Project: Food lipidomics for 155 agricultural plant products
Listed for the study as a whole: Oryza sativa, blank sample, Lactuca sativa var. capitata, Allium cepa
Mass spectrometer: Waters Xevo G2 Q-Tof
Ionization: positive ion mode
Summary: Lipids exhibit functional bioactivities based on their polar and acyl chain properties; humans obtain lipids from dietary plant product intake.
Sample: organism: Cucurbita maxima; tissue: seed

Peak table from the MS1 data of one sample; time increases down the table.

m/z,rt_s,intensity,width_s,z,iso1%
193.1438,702,1.2e3,9,-,-
899.7578,702,8.2e2,2,-,-
195.1289,702,5.8e2,3,-,-
821.7347,702,4.3e2,10,-,-
970.8821,702,4.3e2,2,-,-
211.1694,702,3.6e2,6,-,-
811.7743,702,3.3e2,3,-,-
809.7337,702,3.3e2,3,-,-
1033.9478,702,2.8e2,2,-,-
848.7651,702,9.6e2,5,-,-
428.3793,702,7.8e2,11,-,-
877.8111,702,7.3e2,3,-,-
712.5160,702,5.7e2,2,-,-
834.7762,702,5.1e2,2,-,-
117.0919,702,4.4e2,5,-,-
969.8863,702,4.0e2,6,-,-
1033.0022,702,3.3e2,3,-,-
187.1276,702,3.0e2,4,-,-
824.7603,702,1.1e3,15,1,39
167.0878,702,6.2e2,6,-,-
838.7711,702,6.0e2,2,-,-
693.4432,702,5.4e2,3,-,-
768.7196,702,5.4e2,3,-,-
309.2246,702,4.6e2,3,-,-
311.1663,702,4.4e2,3,-,-
692.5264,702,4.3e2,6,-,-
852.7981,702,4.1e2,2,-,-
164.9566,702,3.9e2,3,-,-
792.7050,702,3.3e2,11,-,-
872.7603,702,1.7e3,4,-,-
796.7310,702,1.3e3,5,-,-
902.7989,702,1.3e3,3,-,-
714.5119,702,5.9e2,9,-,-
1006.9403,702,5.5e2,4,-,-
834.7503,702,3.5e2,5,-,-
890.8227,702,2.8e2,5,-,-
328.2641,702,2.7e2,5,-,-
309.2137,702,2.4e2,3,-,-
429.2383,702,2.4e2,3,-,-
244.1949,702,2.3e2,5,-,-
392.2826,703,2.3e3,3,-,-
898.7853,703,1.4e3,6,-,-
996.8879,703,6.9e2,2,-,-
428.3698,703,5.0e2,7,-,-
792.7291,703,4.1e2,5,-,-
918.8179,703,2.5e2,9,-,-
1028.9785,703,1.4e3,4,-,-
267.1450,703,9.9e2,4,-,-
310.2293,703,8.7e2,5,-,-
904.8249,703,7.9e2,5,-,-
444.4082,703,5.3e2,5,-,-
979.9438,703,3.8e2,9,-,-
874.7740,704,1.1e3,3,-,-
838.7829,704,6.3e2,4,-,-
821.7563,704,3.1e2,7,-,-
1014.8803,705,3.2e2,6,-,-
433.3256,705,3.2e2,4,-,-
207.1645,705,2.7e2,4,-,-
754.6925,705,2.2e2,4,-,-
997.8902,705,7.4e2,3,-,-
241.7031,705,6.5e2,6,-,-
825.7619,705,6.4e2,4,-,-
688.5209,705,4.0e2,7,-,-
1107.0204,705,3.2e2,4,-,-
862.7884,705,2.9e2,3,-,-
121.0356,705,2.7e2,5,-,-
1032.9800,706,1.8e3,8,-,-
399.3386,706,1.4e3,4,-,-
293.1763,706,5.7e2,6,-,-
151.1064,706,5.6e2,3,-,-
795.7151,706,3.2e2,4,-,-
1005.9601,706,1.1e3,9,1,50
901.8038,706,9.7e2,2,1,86
691.5003,706,7.3e2,7,-,-
794.6940,706,6.0e2,4,-,-
444.3837,706,4.7e2,5,-,-
768.6975,706,4.4e2,4,-,-
810.7644,706,4.3e2,6,-,-
179.0767,706,4.0e2,4,-,-
167.0372,706,3.5e2,8,-,-
936.8774,706,2.5e2,2,-,-
874.7937,707,1.2e3,3,-,-
877.7944,707,7.7e2,15,-,-
849.7806,707,6.9e2,5,-,-
1108.0276,707,4.3e2,4,-,-
101.0591,707,3.7e2,7,-,-
1031.9570,707,1.9e3,10,-,-
714.5011,707,7.3e2,6,-,-
834.7649,707,5.5e2,6,-,-
716.5145,707,4.8e2,5,-,-
696.4721,707,3.8e2,4,-,-
1061.9957,707,3.3e2,4,-,-
193.1429,708,1.0e3,7,-,-
384.3501,708,6.9e2,5,-,-
834.7326,708,4.3e2,4,-,-
1020.9691,708,3.0e2,4,-,-
688.4935,709,1.6e3,15,-,-
849.7699,709,6.2e2,5,-,-
393.2881,709,5.1e2,3,-,-
795.7248,709,4.8e2,6,-,-
518.3042,709,3.5e2,3,-,-
780.6869,709,6.1e2,4,-,-
477.3669,709,4.4e2,8,-,-
205.0859,709,4.0e2,10,-,-
717.4397,709,3.1e2,5,-,-
1005.9410,710,5.0e2,2,-,-
715.5109,710,2.4e2,4,-,-
1108.0539,710,2.3e2,4,-,-
1031.9727,710,1.4e3,6,-,-
517.2883,710,9.2e2,7,-,-
1032.9556,710,8.1e2,4,-,-
139.0476,710,8.0e2,9,-,-
850.7815,710,7.1e2,8,-,-
195.1201,710,4.1e2,3,-,-
171.1572,710,2.0e2,4,-,-
848.7517,711,8.2e2,7,-,-
267.1476,711,7.8e2,10,-,-
996.8790,711,6.2e2,4,-,-
229.2000,711,3.2e2,5,-,-
420.3236,711,1.5e3,4,-,-
156.1370,711,7.8e2,2,-,-
797.7308,711,4.4e2,4,-,-
1060.9956,711,4.1e2,6,-,-
835.7606,711,3.2e2,5,-,-
188.9613,712,1.6e3,5,-,-
688.4787,712,1.4e3,5,-,-
849.7489,712,7.7e2,5,-,-
824.7790,712,6.8e2,7,-,-
782.7108,712,6.0e2,4,-,-
163.1335,712,5.6e2,11,-,-
719.4685,712,3.1e2,4,-,-
690.5077,712,1.1e3,5,-,-
1021.9147,712,1.0e3,2,-,-
139.0503,712,6.4e2,3,-,-
782.7394,712,6.0e2,3,-,-
478.3594,712,4.9e2,3,-,-
889.7992,712,2.4e2,5,-,-
836.7694,713,9.9e2,3,1,38
171.1293,713,3.5e2,5,-,-
876.7903,713,1.1e3,12,-,-
901.8018,713,1.1e3,5,-,-
848.7715,713,9.4e2,5,-,-
808.7443,713,9.2e2,13,1,53
1030.9509,713,7.6e2,3,-,-
400.3501,713,7.2e2,2,-,-
851.8023,713,3.2e2,7,-,-
862.7898,713,3.1e2,6,-,-
932.8690,713,2.3e2,3,-,-
820.7400,714,9.6e2,6,-,-
103.1094,714,8.1e2,13,-,-
839.7802,714,3.1e2,4,-,-
517.2956,714,1.3e3,4,-,-
794.7213,714,1.1e3,9,-,-
902.8155,714,1.1e3,5,1,72
309.2234,714,6.5e2,6,-,-
877.8335,714,5.5e2,6,-,-
151.0915,714,4.9e2,8,-,-
127.1089,714,4.9e2,3,-,-
693.4416,714,4.0e2,5,-,-
864.7937,714,3.8e2,4,1,73
134.1180,714,3.6e2,4,-,-
1004.9589,714,3.4e2,7,-,-
964.8940,714,2.4e2,4,-,-
898.7830,715,2.1e3,4,1,57
420.3170,715,1.7e3,6,-,-
874.7837,715,1.4e3,9,1,58
267.1433,715,1.1e3,3,-,-
128.1039,715,4.6e2,5,-,-
167.0336,715,3.8e2,15,-,-
229.2033,715,3.8e2,4,-,-
477.3653,715,3.4e2,6,-,-
107.0719,715,3.2e2,9,-,-
1032.9938,715,2.6e2,4,-,-
1022.9199,715,1.2e3,10,-,-
862.7675,715,3.5e2,6,-,-
691.5039,715,3.0e2,4,-,-
1059.9543,715,2.5e2,5,-,-
101.0599,715,2.5e2,9,-,-
964.9220,715,2.1e2,3,-,-
865.7796,715,2.0e2,4,-,-
1021.9025,716,1.6e3,3,-,-
1058.0118,716,1.4e3,5,-,-
795.7364,716,4.6e2,4,-,-
372.3156,716,2.5e2,4,-,-
116.1052,716,2.2e2,4,-,-
1038.8718,716,8.4e2,2,-,-
689.4939,716,6.2e2,12,-,-
849.7590,716,5.9e2,4,-,-
710.4801,716,4.2e2,7,-,-
327.0801,716,3.4e2,5,-,-
807.7293,716,2.6e2,5,-,-
177.0530,716,2.1e2,4,-,-
1037.8884,717,1.1e3,7,-,-
356.2823,717,5.4e2,6,-,-
485.4338,717,4.0e2,5,-,-
825.7719,717,3.2e2,4,-,-
979.9363,717,2.9e2,5,-,-
1057.9839,718,1.9e3,5,1,82
896.7680,718,1.1e3,6,-,-
338.3388,718,9.1e2,6,-,-
